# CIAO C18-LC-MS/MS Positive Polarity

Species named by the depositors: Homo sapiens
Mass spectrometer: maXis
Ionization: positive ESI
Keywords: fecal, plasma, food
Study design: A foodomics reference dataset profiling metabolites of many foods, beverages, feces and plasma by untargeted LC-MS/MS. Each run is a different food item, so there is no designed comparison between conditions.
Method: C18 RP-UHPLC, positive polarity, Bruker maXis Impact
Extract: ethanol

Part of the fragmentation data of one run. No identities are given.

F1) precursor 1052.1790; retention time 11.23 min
mass/charge	RA [%]
89.0582	2
133.0843	3
177.1114	1
283.2608	2
309.2780	41
310.2814	7
311.2831	2
353.3022	1
525.2903	1
569.3102	1
613.3365	2
622.0280	4
1049.7007	2
1052.1777	100

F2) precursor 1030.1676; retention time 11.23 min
mass/charge	RA [%]
89.0573	2
123.0413	2
123.0800	2
133.0846	3
177.1111	3
283.2640	3
291.2688	1
309.2779	44
310.2807	11
311.2837	2
525.2879	2
622.0246	3
1027.6768	3
1030.1648	100

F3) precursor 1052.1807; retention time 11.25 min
mass/charge	RA [%]
89.0596	3
133.0849	4
177.1118	3
265.2515	1
283.2604	1
309.2780	38
310.2816	9
311.2792	1
353.3033	2
525.2855	2
622.0295	4
657.3660	1
1049.6857	3
1052.1786	100

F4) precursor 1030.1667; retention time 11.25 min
mass/charge	RA [%]
89.0591	1
133.0846	3
177.1101	3
209.0756	1
283.2625	2
309.2782	38
310.2810	10
311.2848	1
569.3141	1
569.4033	1
622.0292	2
701.4860	1
1026.6606	1
1030.1644	100

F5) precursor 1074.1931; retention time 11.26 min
mass/charge	RA [%]
89.0592	2
133.0860	3
177.1118	3
309.2782	42
310.2808	12
311.2847	2
353.3039	2
481.2617	1
525.2852	2
569.3148	1
613.3492	1
622.0316	4
1071.2198	1
1074.1907	100

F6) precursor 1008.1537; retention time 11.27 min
mass/charge	RA [%]
133.0838	2
155.0659	1
177.1101	2
309.2779	47
310.2802	11
311.2816	1
353.3005	2
481.2563	1
525.2931	2
569.3096	2
613.3356	1
622.0328	2
657.4548	1
1008.1509	100

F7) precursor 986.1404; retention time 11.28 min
mass/charge	RA [%]
123.0793	2
133.0848	4
177.1111	1
195.0968	2
211.0968	1
265.2510	1
283.2612	1
309.2771	46
310.2809	9
526.2921	1
613.4328	1
622.0281	2
983.6600	1
986.1394	100

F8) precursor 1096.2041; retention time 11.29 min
mass/charge	RA [%]
89.0564	2
133.0841	4
177.1091	5
309.2781	44
310.2798	10
349.1865	2
613.3369	4
613.4254	2
622.0280	5
657.3715	2
1008.1544	3
1008.6505	3
1093.7240	2
1096.2053	100

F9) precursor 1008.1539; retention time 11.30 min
mass/charge	RA [%]
89.0587	1
133.0852	2
265.2511	1
283.2641	1
309.2776	36
310.2816	7
311.2859	1
481.3513	1
569.3158	2
613.3421	1
613.4343	1
622.0308	2
1005.6750	2
1008.1529	100

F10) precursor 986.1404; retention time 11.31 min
mass/charge	RA [%]
89.0589	2
123.0796	1
133.0847	3
283.2599	1
309.2770	36
310.2801	9
311.2856	1
353.3073	1
525.2905	1
525.3777	1
569.3078	1
622.0313	1
657.4553	1
986.1390	100

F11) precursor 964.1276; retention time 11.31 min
mass/charge	RA [%]
89.0602	2
123.0400	2
123.0795	2
133.0849	3
177.1116	2
179.1049	1
209.0787	1
309.2772	33
310.2804	7
525.2901	2
569.3139	1
622.0315	4
961.6467	1
964.1264	100

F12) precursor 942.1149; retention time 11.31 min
mass/charge	RA [%]
89.0583	2
95.0847	2
109.1000	2
123.0408	3
123.0784	2
133.0847	2
137.0568	3
209.0773	2
237.1064	2
309.2771	43
310.2805	10
311.2832	2
622.0238	2
942.1121	100

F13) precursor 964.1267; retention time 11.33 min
mass/charge	RA [%]
89.0579	2
97.0658	1
123.0409	3
123.0794	2
133.0857	4
177.1111	2
255.1188	2
309.2778	37
310.2801	7
311.2869	2
525.2841	2
569.3086	1
622.0284	4
964.1265	100

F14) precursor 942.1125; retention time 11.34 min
mass/charge	RA [%]
89.0571	1
97.0636	2
133.0846	4
195.0947	1
197.0798	2
221.1157	2
237.1128	1
309.2773	38
310.2800	10
481.2654	1
505.2223	1
622.0319	2
939.1297	1
942.1113	100

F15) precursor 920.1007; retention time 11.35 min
mass/charge	RA [%]
123.0412	3
133.0848	2
179.1039	2
181.0823	3
255.1189	2
267.1180	2
283.2632	2
295.1476	2
309.2772	37
310.2794	8
329.1524	2
501.2660	2
622.0264	4
920.0983	100

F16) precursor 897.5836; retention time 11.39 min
mass/charge	RA [%]
123.0403	3
123.0780	5
125.0592	3
137.0550	5
165.0498	2
179.1029	3
181.0797	3
195.0981	3
211.0951	3
283.2594	3
309.2783	31
310.2781	6
387.2020	3
897.5835	100

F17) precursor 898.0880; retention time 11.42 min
mass/charge	RA [%]
123.0405	6
123.0781	4
137.0552	3
179.1041	3
197.0758	3
209.0798	3
253.1028	2
255.1213	3
267.1214	3
309.2779	24
310.2844	9
459.2186	4
461.2321	3
898.0859	100

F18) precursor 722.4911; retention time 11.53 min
mass/charge	RA [%]
439.2047	16
495.2644	85
496.2701	24
551.3279	100
552.3325	34
553.3333	7
607.3906	93
608.3929	42
609.3967	9
663.4542	61
664.4568	28
665.4597	7
685.4346	28
686.4387	8

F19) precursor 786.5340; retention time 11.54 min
mass/charge	RA [%]
124.0853	73
125.0877	5
184.0720	100
185.0742	7
387.2018	6
495.2637	19
496.2684	6
551.3298	30
552.3316	10
607.3928	34
608.3940	16
663.4528	30
664.4564	12
784.5864	7

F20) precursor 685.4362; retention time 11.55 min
mass/charge	RA [%]
97.0634	3
123.0411	7
123.0798	4
137.0564	5
179.1040	3
181.0827	4
183.0620	4
193.0828	4
209.0766	3
255.1186	6
329.1577	5
385.1842	4
387.1946	3
685.4367	100

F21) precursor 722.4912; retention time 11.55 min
mass/charge	RA [%]
439.2044	16
440.2089	6
495.2661	90
496.2693	25
551.3287	100
552.3306	38
607.3908	91
608.3947	35
609.3988	6
663.4534	51
664.4584	26
665.4586	6
685.4379	30
686.4384	7

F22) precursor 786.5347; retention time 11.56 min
mass/charge	RA [%]
122.0948	6
124.0857	100
125.0883	7
184.0720	86
439.2061	7
495.2669	32
496.2690	10
551.3257	39
552.3307	18
607.3911	42
608.3947	18
663.4532	33
664.4567	16
784.5853	6

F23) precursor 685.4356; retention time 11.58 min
mass/charge	RA [%]
123.0407	5
123.0781	4
137.0563	3
181.0825	4
209.0775	6
255.1209	4
323.1455	3
325.1629	3
329.1545	8
369.1877	4
381.1864	3
683.3608	3
683.5964	4
685.4367	100

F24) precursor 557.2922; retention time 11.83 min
mass/charge	RA [%]
97.0629	43
123.0401	62
123.0777	82
124.0846	100
137.0578	70
181.0815	82
195.0972	79
209.0758	51
237.1094	47
251.1228	41
255.1196	50
295.1491	61
313.1614	47
555.2797	44

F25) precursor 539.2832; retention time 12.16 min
mass/charge	RA [%]
123.0405	58
123.0786	25
124.0843	26
181.0811	41
193.0816	29
195.0966	29
223.0928	26
235.1298	33
237.1065	25
251.1259	23
281.2917	23
282.2779	100
299.3060	33
307.1501	24

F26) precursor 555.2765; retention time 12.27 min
mass/charge	RA [%]
123.0398	100
137.0555	51
181.0820	60
195.0995	37
197.0759	57
209.0755	46
223.0926	43
237.1080	37
251.1246	39
255.1192	39
295.1505	29
311.1455	31
313.1602	27
329.1576	28

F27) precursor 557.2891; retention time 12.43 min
mass/charge	RA [%]
123.0402	100
137.0555	38
181.0814	63
195.0981	61
197.0767	59
209.0768	61
221.1140	34
223.0921	38
237.1094	44
255.1194	54
295.1104	38
295.1512	50
311.1438	47
313.1613	41

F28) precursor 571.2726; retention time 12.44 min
mass/charge	RA [%]
123.0407	100
137.0560	60
181.0821	81
183.0619	43
195.0978	52
197.0773	68
209.0757	59
237.1074	51
255.1167	56
267.1184	50
311.1446	34
313.1605	44
329.1555	97
569.2954	38

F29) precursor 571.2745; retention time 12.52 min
mass/charge	RA [%]
123.0402	64
137.0563	33
181.0817	61
183.0621	35
193.0816	35
195.0982	56
197.0764	63
209.0753	36
237.1080	65
255.1174	53
267.1158	40
313.1606	35
329.1567	100
569.2958	33

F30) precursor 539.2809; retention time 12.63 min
mass/charge	RA [%]
123.0401	100
179.0663	35
181.0814	68
183.0614	30
195.0979	56
209.0769	49
223.0914	32
235.1303	39
237.1076	68
251.1226	43
277.1399	35
279.1189	31
282.2774	34
295.1149	32
